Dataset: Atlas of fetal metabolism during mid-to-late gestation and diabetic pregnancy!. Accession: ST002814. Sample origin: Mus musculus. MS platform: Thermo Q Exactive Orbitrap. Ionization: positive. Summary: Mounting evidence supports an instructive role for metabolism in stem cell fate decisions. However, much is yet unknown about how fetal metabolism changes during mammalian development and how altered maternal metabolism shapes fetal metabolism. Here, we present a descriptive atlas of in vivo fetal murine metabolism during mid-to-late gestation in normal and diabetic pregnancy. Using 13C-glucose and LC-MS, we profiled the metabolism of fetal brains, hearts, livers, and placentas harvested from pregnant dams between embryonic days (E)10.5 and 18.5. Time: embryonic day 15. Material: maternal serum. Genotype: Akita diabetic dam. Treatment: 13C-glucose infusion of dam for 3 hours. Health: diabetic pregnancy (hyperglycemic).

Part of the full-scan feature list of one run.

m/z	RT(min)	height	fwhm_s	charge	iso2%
278.1697	5.19	7.4e4	19	-	-
351.1645	5.19	7.1e4	16	-	-
98.0965	5.19	6.3e4	25	-	-
426.1850	5.19	6.2e4	16	-	-
143.0722	5.19	5.8e4	19	-	-
367.1487	5.19	5.8e4	22	-	-
353.1901	5.19	5.1e4	22	-	-
138.0366	5.19	5.0e4	25	-	-
130.0641	5.19	5.0e4	19	-	-
135.1142	5.19	4.7e4	25	-	-
427.1222	5.19	4.6e4	19	-	-
205.1093	5.19	4.5e4	19	-	-
188.0006	5.19	4.4e4	22	-	-
138.0972	5.19	4.1e4	18	-	-
296.1260	5.19	4.0e4	13	-	-
144.0648	5.19	3.8e4	81	-	-
160.0750	5.19	3.8e4	22	-	-
182.0805	5.19	3.6e4	22	-	-
205.0572	5.19	3.4e4	16	-	-
150.0334	5.19	3.1e4	19	-	-
223.1278	5.19	2.9e4	19	-	-
191.1101	5.19	2.7e4	62	-	-
371.1460	5.19	2.4e4	16	-	-
362.1475	5.19	2.4e4	25	-	-
217.1173	5.19	2.1e4	19	-	-
116.1069	5.24	3.0e5	28	-	-
129.0655	5.24	2.3e5	22	-	-
315.1569	5.24	1.8e5	37	-	-
114.0548	5.24	1.4e5	25	-	-
132.0652	5.24	1.4e5	25	-	-
134.1332	5.24	1.4e5	28	-	-
213.1223	5.24	1.3e5	62	-	-
134.0753	5.24	1.2e5	28	-	-
205.0170	5.24	1.0e5	28	-	-
366.1293	5.24	7.8e4	16	-	-
301.0098	5.24	6.2e4	40	-	-
838.2002	5.24	4.9e4	37	1	-
208.0593	5.24	4.9e4	25	-	-
188.0966	5.24	4.7e4	22	-	-
212.0647	5.24	4.2e4	18	-	-
187.1799	5.24	4.0e4	18	-	-
616.2262	5.24	3.8e4	15	-	-
587.0902	5.24	3.5e4	13	-	-
134.0964	5.24	3.4e4	16	-	-
543.2321	5.24	2.8e4	18	-	-
382.1983	5.24	2.7e4	49	-	-
245.1596	5.24	2.6e4	19	-	-
159.0758	5.29	1.5e5	21	-	-
483.1172	5.29	1.3e5	18	1	-
147.1122	5.29	1.2e5	34	-	-
205.1725	5.29	9.1e4	22	-	-
509.1138	5.29	9.0e4	22	-	-
205.0811	5.29	9.0e4	25	-	-
146.0265	5.29	8.8e4	43	-	-
410.1220	5.29	7.4e4	18	-	-
134.1213	5.29	7.4e4	25	-	-
199.0627	5.29	7.1e4	25	-	-
571.0568	5.29	4.0e4	21	-	-
178.1067	5.29	3.3e4	22	-	-
304.2465	5.29	2.3e4	25	-	-
186.1481	5.29	2.3e4	31	-	-
169.1216	5.29	2.2e4	18	-	-
275.1224	5.29	1.9e4	21	-	-
279.0283	5.34	2.6e5	21	-	-
371.1560	5.34	2.6e5	27	1	-
261.1433	5.34	2.4e5	31	1	-
157.0602	5.34	2.2e5	21	-	-
261.0834	5.34	2.0e5	18	-	-
613.1702	5.34	1.9e5	18	1	-
232.0935	5.34	1.8e5	15	-	-
201.0612	5.34	1.5e5	18	-	-
212.0834	5.34	1.3e5	18	-	-
201.1258	5.34	1.2e5	24	-	-
347.1198	5.34	1.0e5	12	-	-
201.0597	5.34	9.5e4	24	-	-
152.0467	5.34	8.4e4	191	-	-
336.0859	5.34	8.3e4	15	-	-
322.0510	5.34	8.0e4	18	-	-
82.9889	5.34	7.7e4	18	-	-
276.1945	5.34	7.0e4	62	-	-
509.0401	5.34	6.5e4	27	-	-
527.0503	5.34	6.0e4	31	-	-
201.0903	5.34	6.0e4	18	-	-
612.1736	5.34	5.9e4	18	-	-
532.1893	5.34	5.7e4	15	-	-
469.0478	5.34	5.6e4	12	-	-
276.0831	5.34	5.5e4	12	-	-
540.1756	5.34	5.2e4	21	-	-
382.0909	5.34	5.0e4	15	-	-
212.1026	5.34	5.0e4	34	-	-
605.1840	5.34	5.0e4	15	-	-
634.1637	5.34	4.7e4	27	-	-
461.1869	5.34	4.6e4	15	-	-
244.0740	5.34	4.5e4	15	-	-
307.1122	5.34	4.4e4	21	-	-
212.0794	5.34	4.3e4	21	-	-
447.0366	5.34	4.3e4	18	-	-
182.0475	5.34	3.6e4	15	-	-
232.1170	5.34	3.6e4	25	-	-
212.1372	5.34	3.5e4	28	-	-
